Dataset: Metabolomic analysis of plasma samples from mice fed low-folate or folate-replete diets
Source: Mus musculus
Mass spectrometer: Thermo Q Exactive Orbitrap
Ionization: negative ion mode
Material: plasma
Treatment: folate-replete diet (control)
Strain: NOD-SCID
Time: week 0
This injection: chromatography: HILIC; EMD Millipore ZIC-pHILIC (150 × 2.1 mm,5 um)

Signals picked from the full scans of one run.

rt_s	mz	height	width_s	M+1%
1096	252.951	1.3e5	14	-
1096	490.859	1.0e5	13	-
1096	640.783	1.0e5	10	24
1096	673.771	9.7e4	11	-
1096	746.748	9.4e4	11	25
1096	587.799	9.1e4	8	-
1096	530.852	7.2e4	12	-
1096	194.906	6.9e4	13	-
1096	286.917	6.7e4	11	-
1096	445.864	4.4e4	11	-
1096	127.898	4.3e4	44	-
1096	860.703	4.3e4	7	-
1096	211.958	3.9e4	16	-
1096	616.823	3.5e4	6	-
1096	563.839	3.3e4	6	-
1096	393.384	3.3e4	6	-
1096	518.842	3.3e4	12	-
1097	408.856	2.4e5	11	11
1097	278.930	2.3e5	14	-
1097	840.707	1.6e5	10	19
1097	628.774	1.6e5	11	-
1097	424.888	1.5e5	14	-
1097	355.874	1.5e5	10	-
1097	562.801	1.2e5	13	-
1097	734.739	1.1e5	11	27
1097	620.787	8.0e4	10	-
1097	681.757	5.5e4	8	-
1097	787.723	5.5e4	8	-
1097	351.909	5.3e4	8	-
1097	668.766	4.4e4	12	-
1097	543.841	3.2e4	6	-
1099	456.835	2.6e5	13	-
1099	522.807	1.6e5	14	-
1099	946.672	8.4e4	11	-
1099	567.803	7.5e4	11	-
1099	648.770	6.3e4	8	-
1099	754.736	5.9e4	7	-
1099	296.941	5.8e4	12	-
1099	106.994	4.7e4	16	-
1099	807.719	4.1e4	10	-
1099	302.949	4.1e4	10	-
1100	856.680	8.8e4	10	-
1100	125.005	7.3e4	19	-
1100	701.753	6.0e4	7	-
1100	383.857	5.1e4	7	-
1100	762.724	4.9e4	8	-
1100	368.921	4.4e4	11	-
1100	595.786	4.3e4	10	40
1100	461.838	4.0e4	19	-
1100	180.933	4.0e4	20	-
1100	709.740	3.9e4	10	50
1100	815.706	3.6e4	7	-
1100	408.914	3.2e4	12	-
1101	750.715	9.4e4	10	-
1101	125.900	8.7e4	11	-
1101	363.861	6.3e4	8	-
1101	575.790	5.0e4	8	-
1101	603.774	4.0e4	7	-
1101	689.745	3.9e4	7	-
1101	636.761	3.7e4	10	-
1101	284.899	3.5e4	14	-
1101	697.731	3.3e4	10	-
1102	578.775	7.1e4	16	-
1102	140.940	6.2e4	22	-
1102	962.645	4.9e4	10	-
1102	145.986	4.5e4	11	-
1102	469.825	4.2e4	16	-
1102	656.757	3.9e4	7	-
1102	583.778	3.7e4	8	-
1102	288.896	3.1e4	13	-
1102	684.742	3.1e4	10	-
1103	123.902	2.4e5	44	-
1103	644.748	1.0e5	11	-
1103	424.830	6.5e4	13	-
1103	766.688	5.9e4	14	-
1103	872.654	5.3e4	10	-
1103	196.985	4.8e4	14	-
1103	717.727	3.4e4	6	-
1103	978.620	3.4e4	8	-
1103	425.830	3.2e4	8	-
1105	432.817	3.1e5	21	9
1105	472.810	1.7e5	23	-
1105	660.722	7.9e4	16	-
1105	477.812	4.3e4	14	38
1105	599.751	4.1e4	8	-
1105	888.628	4.0e4	12	-
1105	131.013	3.7e4	16	-
1106	156.952	3.5e5	21	-
1106	366.845	2.9e5	31	-
1106	182.932	2.7e5	19	-
1106	200.942	2.2e5	18	-
1106	538.781	1.2e5	18	-
1106	262.878	7.6e4	30	-
1106	594.749	6.3e4	19	-
1106	490.781	4.1e4	23	-
1106	652.735	3.6e4	10	60
1106	672.730	3.4e4	7	-
1106	352.869	3.3e4	29	-
1107	222.924	8.3e4	22	-
1107	782.663	5.7e4	14	-
